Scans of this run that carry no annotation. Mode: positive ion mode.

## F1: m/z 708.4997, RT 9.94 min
	m=183.135 i=238
	m=216.146 i=229
	m=217.153 i=229
	m=301.139 i=229
	m=327.179 i=220
	m=375.928 i=211
	m=445.320 i=243
	m=466.531 i=358
	m=493.313 i=1000
	m=494.317 i=486
	m=516.409 i=229
	m=519.329 i=807
	m=641.057 i=252
	m=705.478 i=257

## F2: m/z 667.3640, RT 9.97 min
	m=450.285 i=534
	m=465.223 i=549
	m=466.234 i=700
	m=492.222 i=669
	m=503.239 i=542
	m=522.289 i=534
	m=549.280 i=542
	m=550.282 i=692
	m=566.289 i=1000
	m=567.289 i=647
	m=576.270 i=737
	m=593.280 i=564
	m=594.274 i=759
	m=649.295 i=662

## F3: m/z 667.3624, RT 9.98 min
	m=226.954 i=367
	m=422.244 i=546
	m=451.207 i=317
	m=465.228 i=308
	m=466.246 i=375
	m=503.242 i=325
	m=521.280 i=371
	m=522.297 i=483
	m=549.285 i=642
	m=550.292 i=550
	m=566.284 i=1000
	m=575.264 i=650
	m=593.274 i=404
	m=649.304 i=388

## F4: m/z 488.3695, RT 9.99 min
	m=208.061 i=500
	m=209.100 i=500
	m=210.080 i=671
	m=210.224 i=488
	m=225.237 i=561
	m=226.955 i=1000
	m=238.056 i=500
	m=259.121 i=537
	m=334.817 i=537
	m=352.324 i=732
	m=352.899 i=512
	m=430.443 i=561
	m=463.310 i=512
	m=485.285 i=488

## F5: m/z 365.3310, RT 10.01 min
	m=140.145 i=210
	m=154.870 i=194
	m=158.964 i=1000
	m=183.089 i=175
	m=188.781 i=191
	m=206.150 i=194
	m=210.905 i=194
	m=226.952 i=902
	m=295.166 i=179
	m=321.113 i=163
	m=325.902 i=171
	m=335.297 i=167
	m=363.246 i=288
	m=363.291 i=179

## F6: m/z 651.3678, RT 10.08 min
	m=226.954 i=163
	m=421.241 i=163
	m=430.903 i=221
	m=447.908 i=172
	m=473.242 i=187
	m=503.253 i=167
	m=559.271 i=1000
	m=560.270 i=363
	m=561.273 i=161
	m=578.282 i=163
	m=579.295 i=262
	m=648.468 i=189
	m=649.438 i=225
	m=649.482 i=189

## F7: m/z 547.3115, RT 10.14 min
	m=235.128 i=675
	m=473.197 i=650
	m=476.206 i=500
	m=476.674 i=483
	m=504.251 i=500
	m=510.326 i=417
	m=515.236 i=458
	m=517.260 i=591
	m=518.282 i=450
	m=528.401 i=467
	m=536.985 i=433
	m=545.331 i=433
	m=545.371 i=525
	m=545.471 i=1000

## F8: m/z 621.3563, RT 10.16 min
	m=146.119 i=107
	m=405.259 i=78
	m=459.211 i=104
	m=460.222 i=77
	m=461.232 i=158
	m=462.233 i=121
	m=473.227 i=120
	m=533.256 i=128
	m=561.285 i=1000
	m=561.388 i=77
	m=562.286 i=235
	m=593.275 i=114
	m=618.434 i=131
	m=619.423 i=79

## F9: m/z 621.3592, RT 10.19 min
	m=99.127 i=152
	m=100.116 i=169
	m=146.118 i=1000
	m=460.230 i=273
	m=461.233 i=260
	m=470.785 i=163
	m=491.256 i=157
	m=506.233 i=188
	m=561.286 i=851
	m=562.290 i=202
	m=593.274 i=177
	m=594.338 i=160
	m=617.417 i=163
	m=619.446 i=163

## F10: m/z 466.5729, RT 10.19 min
	m=108.095 i=1000
	m=128.961 i=965
	m=133.088 i=719
	m=152.059 i=859
	m=173.086 i=895
	m=277.944 i=789
	m=293.328 i=877
	m=297.174 i=754
	m=335.011 i=737
	m=400.261 i=895
	m=424.806 i=789
	m=464.292 i=895
	m=464.376 i=719
	m=464.734 i=789

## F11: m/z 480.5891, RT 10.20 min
	m=185.987 i=278
	m=242.282 i=303
	m=254.283 i=284
	m=256.149 i=309
	m=256.321 i=364
	m=301.143 i=278
	m=367.382 i=309
	m=396.256 i=438
	m=413.261 i=1000
	m=415.276 i=284
	m=435.374 i=346
	m=463.178 i=296
	m=477.357 i=309
	m=478.424 i=309

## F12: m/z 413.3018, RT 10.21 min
	m=109.102 i=274
	m=171.117 i=262
	m=189.012 i=257
	m=255.208 i=257
	m=271.214 i=307
	m=301.141 i=391
	m=321.305 i=408
	m=338.344 i=665
	m=339.348 i=274
	m=345.319 i=285
	m=357.817 i=285
	m=385.830 i=262
	m=396.364 i=279
	m=410.468 i=1000

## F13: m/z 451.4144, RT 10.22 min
	m=114.095 i=457
	m=129.110 i=391
	m=133.097 i=505
	m=137.061 i=438
	m=167.147 i=448
	m=228.228 i=533
	m=228.959 i=391
	m=256.253 i=391
	m=262.261 i=590
	m=292.830 i=391
	m=413.266 i=1000
	m=414.292 i=448
	m=418.252 i=429
	m=449.216 i=419

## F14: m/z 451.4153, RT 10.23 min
	m=146.077 i=657
	m=159.114 i=557
	m=201.071 i=528
	m=208.894 i=528
	m=237.979 i=728
	m=256.265 i=657
	m=259.016 i=628
	m=319.120 i=671
	m=337.159 i=543
	m=338.341 i=1000
	m=408.321 i=643
	m=413.185 i=771
	m=413.263 i=743
	m=449.205 i=571

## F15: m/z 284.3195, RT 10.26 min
	m=150.126 i=486
	m=165.879 i=437
	m=177.206 i=476
	m=189.129 i=476
	m=204.824 i=534
	m=215.765 i=437
	m=221.230 i=447
	m=222.258 i=466
	m=224.241 i=466
	m=226.950 i=1000
	m=246.886 i=505
	m=261.889 i=602
	m=263.894 i=447
	m=267.293 i=447

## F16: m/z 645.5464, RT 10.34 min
	m=158.964 i=1000
	m=285.094 i=598
	m=309.112 i=533
	m=357.223 i=554
	m=362.920 i=794
	m=401.084 i=554
	m=469.390 i=576
	m=523.208 i=598
	m=612.437 i=620
	m=641.959 i=642
	m=642.414 i=706
	m=643.283 i=609
	m=643.425 i=826
	m=643.515 i=544

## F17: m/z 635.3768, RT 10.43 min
	m=158.962 i=193
	m=226.951 i=869
	m=362.928 i=531
	m=430.915 i=538
	m=498.904 i=255
	m=506.236 i=148
	m=533.253 i=161
	m=561.285 i=1000
	m=562.283 i=445
	m=563.296 i=333
	m=564.302 i=304
	m=607.287 i=200
	m=633.429 i=264
	m=633.444 i=207

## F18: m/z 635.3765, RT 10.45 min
	m=158.963 i=248
	m=226.953 i=524
	m=362.927 i=950
	m=430.915 i=732
	m=459.210 i=192
	m=460.230 i=175
	m=498.898 i=278
	m=533.258 i=175
	m=561.290 i=1000
	m=562.287 i=356
	m=563.295 i=265
	m=564.303 i=237
	m=607.289 i=282
	m=633.418 i=227

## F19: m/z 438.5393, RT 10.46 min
	m=100.076 i=558
	m=158.967 i=674
	m=167.037 i=558
	m=242.285 i=488
	m=321.868 i=477
	m=360.325 i=1000
	m=361.300 i=570
	m=367.153 i=546
	m=371.162 i=756
	m=378.464 i=500
	m=395.304 i=442
	m=399.358 i=442
	m=421.446 i=488
	m=436.198 i=500

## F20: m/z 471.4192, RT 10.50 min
	m=94.064 i=81
	m=166.092 i=80
	m=199.124 i=73
	m=226.957 i=106
	m=265.967 i=99
	m=286.862 i=71
	m=317.212 i=73
	m=360.327 i=166
	m=404.977 i=71
	m=460.720 i=68
	m=468.393 i=79
	m=468.539 i=157
	m=469.326 i=94
	m=469.386 i=1000

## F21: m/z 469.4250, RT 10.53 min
	m=192.075 i=53
	m=195.146 i=60
	m=226.950 i=82
	m=241.221 i=55
	m=258.029 i=58
	m=353.795 i=64
	m=360.322 i=66
	m=417.258 i=58
	m=434.234 i=65
	m=466.320 i=108
	m=466.537 i=1000
	m=466.820 i=92
	m=467.537 i=821
	m=467.789 i=85

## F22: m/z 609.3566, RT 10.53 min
	m=193.127 i=545
	m=214.149 i=545
	m=215.083 i=536
	m=226.952 i=664
	m=233.179 i=554
	m=336.923 i=536
	m=472.910 i=509
	m=509.308 i=772
	m=549.278 i=1000
	m=550.292 i=582
	m=577.285 i=518
	m=578.275 i=554
	m=579.302 i=527
	m=607.502 i=791

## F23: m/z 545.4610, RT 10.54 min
	m=137.052 i=291
	m=139.993 i=298
	m=186.893 i=291
	m=222.019 i=291
	m=226.952 i=457
	m=255.220 i=331
	m=283.733 i=291
	m=343.124 i=298
	m=509.308 i=1000
	m=511.272 i=338
	m=511.443 i=404
	m=541.843 i=338
	m=542.325 i=344
	m=543.391 i=484

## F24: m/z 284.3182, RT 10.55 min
	m=111.114 i=1000
	m=155.176 i=541
	m=200.973 i=541
	m=208.084 i=597
	m=212.244 i=736
	m=217.083 i=708
	m=232.175 i=597
	m=235.830 i=639
	m=243.106 i=680
	m=243.890 i=694
	m=259.889 i=583
	m=265.258 i=528
	m=268.317 i=541
	m=282.285 i=667

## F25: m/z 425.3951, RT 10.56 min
	m=172.199 i=551
	m=200.201 i=551
	m=203.912 i=562
	m=243.175 i=405
	m=256.265 i=1000
	m=288.920 i=472
	m=334.345 i=618
	m=357.136 i=292
	m=385.179 i=438
	m=385.235 i=393

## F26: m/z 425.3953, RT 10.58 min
	m=89.936 i=736
	m=144.985 i=755
	m=184.893 i=831
	m=204.916 i=755
	m=213.137 i=774
	m=220.938 i=831
	m=256.945 i=792
	m=263.229 i=887
	m=288.923 i=1000
	m=294.156 i=736
	m=325.260 i=849
	m=385.182 i=887
	m=386.170 i=811
	m=409.332 i=811

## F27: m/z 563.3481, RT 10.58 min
	m=226.949 i=849
	m=294.938 i=464
	m=362.924 i=668
	m=430.915 i=555
	m=433.196 i=502
	m=434.243 i=374
	m=435.249 i=653
	m=447.217 i=939
	m=461.241 i=487
	m=507.272 i=426
	m=534.269 i=558
	m=535.269 i=925
	m=535.305 i=1000
	m=560.501 i=740

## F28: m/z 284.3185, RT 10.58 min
	m=135.053 i=435
	m=156.142 i=671
	m=158.956 i=529
	m=209.113 i=471
	m=212.203 i=459
	m=216.922 i=459
	m=228.896 i=494
	m=235.903 i=694
	m=244.971 i=718
	m=254.962 i=577
	m=256.882 i=435
	m=258.792 i=565
	m=261.896 i=494
	m=268.302 i=1000

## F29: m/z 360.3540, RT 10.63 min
	m=156.956 i=102
	m=158.963 i=716
	m=226.953 i=1000
	m=231.278 i=107
	m=258.092 i=116
	m=273.062 i=128
	m=286.313 i=97
	m=294.888 i=99
	m=297.806 i=102
	m=319.199 i=111
	m=332.042 i=95
	m=333.691 i=107
	m=358.142 i=109
	m=358.372 i=107

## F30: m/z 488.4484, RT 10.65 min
	m=110.093 i=135
	m=190.985 i=105
	m=216.916 i=107
	m=222.921 i=107
	m=226.953 i=209
	m=242.212 i=184
	m=263.116 i=102
	m=270.244 i=1000
	m=281.345 i=117
	m=335.653 i=105
	m=352.904 i=107
	m=354.885 i=105
	m=471.459 i=110
	m=481.270 i=107

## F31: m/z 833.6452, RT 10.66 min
	m=226.953 i=365
	m=257.105 i=229
	m=343.217 i=244
	m=362.923 i=224
	m=369.230 i=215
	m=374.182 i=262
	m=475.298 i=235
	m=492.402 i=274
	m=493.402 i=194
	m=494.567 i=1000
	m=495.569 i=759
	m=519.326 i=215
	m=520.336 i=206
	m=566.890 i=259

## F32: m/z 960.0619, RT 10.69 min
	m=168.073 i=56
	m=226.952 i=149
	m=310.872 i=63
	m=320.869 i=89
	m=379.925 i=69
	m=389.074 i=58
	m=488.410 i=64
	m=494.566 i=1000
	m=495.567 i=306
	m=496.562 i=114
	m=523.597 i=57
	m=529.249 i=60
	m=634.870 i=71
	m=842.859 i=57

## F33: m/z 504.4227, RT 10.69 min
	m=150.127 i=505
	m=158.959 i=465
	m=212.148 i=436
	m=221.077 i=465
	m=315.156 i=446
	m=320.872 i=1000
	m=346.797 i=436
	m=378.359 i=564
	m=414.770 i=446
	m=465.782 i=436
	m=501.337 i=456
	m=501.382 i=594
	m=502.351 i=475
	m=502.505 i=614

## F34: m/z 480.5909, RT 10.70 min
	m=131.030 i=396
	m=226.953 i=450
	m=256.302 i=423
	m=257.300 i=360
	m=273.086 i=414
	m=282.324 i=369
	m=310.097 i=342
	m=311.925 i=396
	m=337.164 i=333
	m=415.049 i=387
	m=441.293 i=1000
	m=441.370 i=342
	m=476.029 i=450
	m=477.378 i=432

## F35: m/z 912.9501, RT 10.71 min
	m=226.950 i=165
	m=305.809 i=80
	m=359.156 i=65
	m=492.563 i=117
	m=494.567 i=1000
	m=495.566 i=426
	m=496.577 i=116
	m=525.843 i=68
	m=538.246 i=64
	m=587.250 i=60
	m=612.711 i=62
	m=638.455 i=64
	m=780.095 i=70
	m=909.637 i=101

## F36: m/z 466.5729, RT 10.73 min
	m=226.954 i=507
	m=240.270 i=520
	m=242.283 i=560
	m=263.872 i=733
	m=270.246 i=533
	m=280.175 i=773
	m=308.809 i=533
	m=339.345 i=533
	m=350.830 i=547
	m=352.797 i=533
	m=433.289 i=573
	m=463.363 i=787
	m=463.753 i=560
	m=464.516 i=1000

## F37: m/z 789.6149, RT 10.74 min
	m=197.083 i=595
	m=226.956 i=487
	m=285.135 i=703
	m=325.168 i=378
	m=362.937 i=419
	m=387.267 i=682
	m=403.243 i=1000
	m=431.279 i=615
	m=438.499 i=439
	m=447.268 i=452
	m=475.302 i=405
	m=476.294 i=473
	m=494.561 i=831
	m=547.327 i=574

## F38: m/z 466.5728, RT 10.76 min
	m=209.151 i=578
	m=216.922 i=761
	m=226.951 i=648
	m=227.953 i=634
	m=232.909 i=775
	m=242.282 i=1000
	m=249.056 i=592
	m=262.926 i=563
	m=265.962 i=592
	m=357.021 i=606
	m=389.000 i=676
	m=430.927 i=620
	m=464.465 i=634
	m=464.774 i=606

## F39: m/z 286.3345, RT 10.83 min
	m=112.944 i=69
	m=128.117 i=72
	m=158.095 i=60
	m=182.190 i=60
	m=235.247 i=58
	m=236.146 i=56
	m=240.264 i=58
	m=265.034 i=89
	m=266.281 i=91
	m=269.308 i=64
	m=271.113 i=64
	m=281.205 i=70
	m=284.138 i=67
	m=284.293 i=1000

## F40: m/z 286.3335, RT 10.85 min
	m=140.102 i=105
	m=217.105 i=152
	m=232.858 i=93
	m=241.104 i=103
	m=252.276 i=88
	m=274.855 i=86
	m=284.292 i=1000

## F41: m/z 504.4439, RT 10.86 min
	m=137.054 i=1000
	m=162.997 i=469
	m=184.889 i=615
	m=197.972 i=469
	m=320.858 i=469
	m=322.873 i=615
	m=326.167 i=500
	m=371.157 i=844
	m=373.853 i=552
	m=388.847 i=521
	m=437.245 i=708
	m=441.226 i=573
	m=501.384 i=542
	m=501.427 i=510

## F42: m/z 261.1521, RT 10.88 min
	m=94.082 i=579
	m=124.888 i=631
	m=129.074 i=579
	m=130.089 i=710
	m=180.981 i=565
	m=185.084 i=750
	m=188.980 i=487
	m=189.980 i=645
	m=190.150 i=539
	m=203.095 i=487
	m=250.119 i=513
	m=258.280 i=1000
	m=259.020 i=618
	m=259.082 i=513

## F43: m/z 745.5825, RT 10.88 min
	m=226.954 i=466
	m=297.241 i=296
	m=357.146 i=233
	m=430.918 i=460
	m=461.225 i=265
	m=494.574 i=280
	m=519.318 i=254
	m=541.099 i=249
	m=541.831 i=286
	m=608.880 i=307
	m=615.381 i=1000
	m=616.396 i=275
	m=709.386 i=921
	m=727.520 i=270

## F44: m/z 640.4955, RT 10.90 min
	m=173.160 i=620
	m=198.981 i=506
	m=214.155 i=529
	m=226.951 i=770
	m=243.182 i=678
	m=277.139 i=483
	m=283.266 i=540
	m=362.927 i=517
	m=469.005 i=483
	m=502.845 i=529
	m=636.891 i=575
	m=637.176 i=494
	m=637.958 i=540
	m=638.464 i=1000

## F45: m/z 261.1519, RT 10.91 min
	m=114.062 i=983
	m=201.993 i=610
	m=203.089 i=627
	m=217.163 i=661
	m=233.119 i=627
	m=259.030 i=627
	m=259.152 i=1000

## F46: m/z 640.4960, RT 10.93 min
	m=54.944 i=413
	m=273.212 i=427
	m=316.183 i=360
	m=437.147 i=393
	m=439.155 i=406
	m=570.452 i=753
	m=571.447 i=1000
	m=630.473 i=553
	m=637.426 i=467
	m=637.967 i=766
	m=638.464 i=920
	m=638.620 i=427
	m=638.682 i=460
	m=638.968 i=433

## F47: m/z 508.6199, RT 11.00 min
	m=223.057 i=309
	m=226.952 i=416
	m=282.318 i=322
	m=303.273 i=376
	m=307.892 i=322
	m=371.155 i=302
	m=375.164 i=349
	m=389.199 i=316
	m=391.853 i=309
	m=439.145 i=564
	m=441.297 i=819
	m=453.783 i=497
	m=506.428 i=530
	m=506.555 i=1000

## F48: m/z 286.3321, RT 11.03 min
	m=100.077 i=169
	m=103.020 i=166
	m=104.096 i=128
	m=146.118 i=185
	m=173.134 i=166
	m=200.856 i=141
	m=261.192 i=137
	m=268.161 i=141
	m=268.230 i=134
	m=268.258 i=176
	m=280.040 i=150
	m=284.134 i=137
	m=284.294 i=1000
	m=284.332 i=412

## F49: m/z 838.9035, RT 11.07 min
	m=158.965 i=385
	m=226.951 i=1000
	m=226.991 i=124
	m=294.935 i=122
	m=362.929 i=167
	m=430.914 i=402
	m=431.912 i=117
	m=566.889 i=748
	m=634.871 i=198
	m=635.870 i=141
	m=702.859 i=750
	m=703.876 i=128
	m=770.852 i=315
	m=836.652 i=122

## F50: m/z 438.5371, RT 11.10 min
	m=99.118 i=262
	m=214.252 i=512
	m=226.960 i=302
	m=242.283 i=459
	m=301.178 i=477
	m=315.162 i=297
	m=344.407 i=320
	m=371.161 i=1000
	m=392.393 i=401
	m=393.391 i=314
	m=407.229 i=390
	m=418.343 i=297
	m=431.435 i=291
	m=436.209 i=378

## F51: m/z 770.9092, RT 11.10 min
	m=116.939 i=94
	m=158.171 i=110
	m=158.963 i=221
	m=226.953 i=1000
	m=337.108 i=94
	m=362.926 i=307
	m=430.916 i=229
	m=454.390 i=110
	m=498.899 i=245
	m=566.890 i=187
	m=634.880 i=219
	m=701.469 i=102
	m=767.504 i=102
	m=768.766 i=98

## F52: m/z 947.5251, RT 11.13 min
	m=148.078 i=422
	m=158.966 i=1000
	m=226.950 i=680
	m=262.106 i=445
	m=294.952 i=406
	m=362.927 i=727
	m=473.835 i=641
	m=494.560 i=508
	m=507.142 i=398
	m=522.603 i=758
	m=539.849 i=383
	m=582.886 i=437
	m=621.277 i=469
	m=760.832 i=477

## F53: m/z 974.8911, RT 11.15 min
	m=158.967 i=202
	m=226.952 i=1000
	m=362.929 i=331
	m=376.414 i=117
	m=494.566 i=255
	m=495.567 i=244
	m=683.410 i=120
	m=702.865 i=310
	m=703.003 i=136
	m=770.855 i=166
	m=787.862 i=126
	m=808.561 i=122
	m=938.661 i=131
	m=971.600 i=143

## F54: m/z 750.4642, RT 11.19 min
	m=158.962 i=122
	m=167.100 i=75
	m=226.953 i=85
	m=268.856 i=83
	m=494.564 i=149
	m=694.366 i=80
	m=709.380 i=1000
	m=710.383 i=185
	m=711.379 i=295
	m=712.378 i=230
	m=746.846 i=162
	m=747.857 i=239
	m=748.399 i=120
	m=748.851 i=110

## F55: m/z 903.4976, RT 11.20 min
	m=146.121 i=402
	m=226.950 i=1000
	m=236.979 i=380
	m=277.141 i=394
	m=362.927 i=511
	m=388.853 i=642
	m=389.222 i=394
	m=566.890 i=540
	m=601.619 i=351
	m=634.884 i=650
	m=702.867 i=694
	m=770.855 i=438
	m=899.123 i=416
	m=899.197 i=372

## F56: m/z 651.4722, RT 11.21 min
	m=173.042 i=218
	m=438.506 i=141
	m=520.574 i=147
	m=583.433 i=1000
	m=584.435 i=649
	m=585.446 i=141
	m=605.414 i=155
	m=606.414 i=210
	m=647.473 i=131
	m=648.114 i=125
	m=648.430 i=149
	m=648.475 i=153
	m=649.440 i=127
	m=649.504 i=149

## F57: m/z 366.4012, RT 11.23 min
	m=97.067 i=143
	m=97.098 i=203
	m=111.085 i=128
	m=139.145 i=128
	m=177.166 i=208
	m=212.202 i=133
	m=226.218 i=233
	m=240.230 i=311
	m=254.249 i=178
	m=268.263 i=138
	m=310.274 i=165
	m=331.331 i=241
	m=349.346 i=1000
	m=350.352 i=150

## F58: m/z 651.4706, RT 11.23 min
	m=147.044 i=171
	m=226.949 i=106
	m=316.092 i=104
	m=378.656 i=112
	m=464.185 i=104
	m=524.817 i=104
	m=532.388 i=104
	m=583.431 i=1000
	m=584.432 i=370
	m=585.455 i=119
	m=605.421 i=231
	m=648.432 i=133
	m=649.452 i=289
	m=649.726 i=102

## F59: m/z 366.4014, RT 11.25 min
	m=97.062 i=252
	m=97.103 i=272
	m=111.113 i=252
	m=138.143 i=238
	m=139.113 i=262
	m=153.139 i=262
	m=167.144 i=243
	m=170.158 i=272
	m=191.180 i=243
	m=226.209 i=238
	m=240.232 i=238
	m=331.337 i=401
	m=349.348 i=1000
	m=364.845 i=262

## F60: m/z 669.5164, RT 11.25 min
	m=158.965 i=358
	m=163.074 i=151
	m=226.951 i=1000
	m=272.197 i=178
	m=282.158 i=168
	m=362.925 i=280
	m=409.255 i=164
	m=450.276 i=171
	m=502.834 i=210
	m=538.454 i=194
	m=562.343 i=181
	m=640.431 i=164
	m=666.999 i=273
	m=667.488 i=253

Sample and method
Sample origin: Cyanobacteria
Acquired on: maXis
Study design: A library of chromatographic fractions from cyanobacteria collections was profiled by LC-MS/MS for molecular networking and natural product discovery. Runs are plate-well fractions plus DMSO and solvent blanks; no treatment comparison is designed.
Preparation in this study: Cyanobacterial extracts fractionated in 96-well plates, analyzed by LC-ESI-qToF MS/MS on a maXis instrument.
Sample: method: LC-ESI-qToF MS/MS, maXis
Project: Cyanobacteria
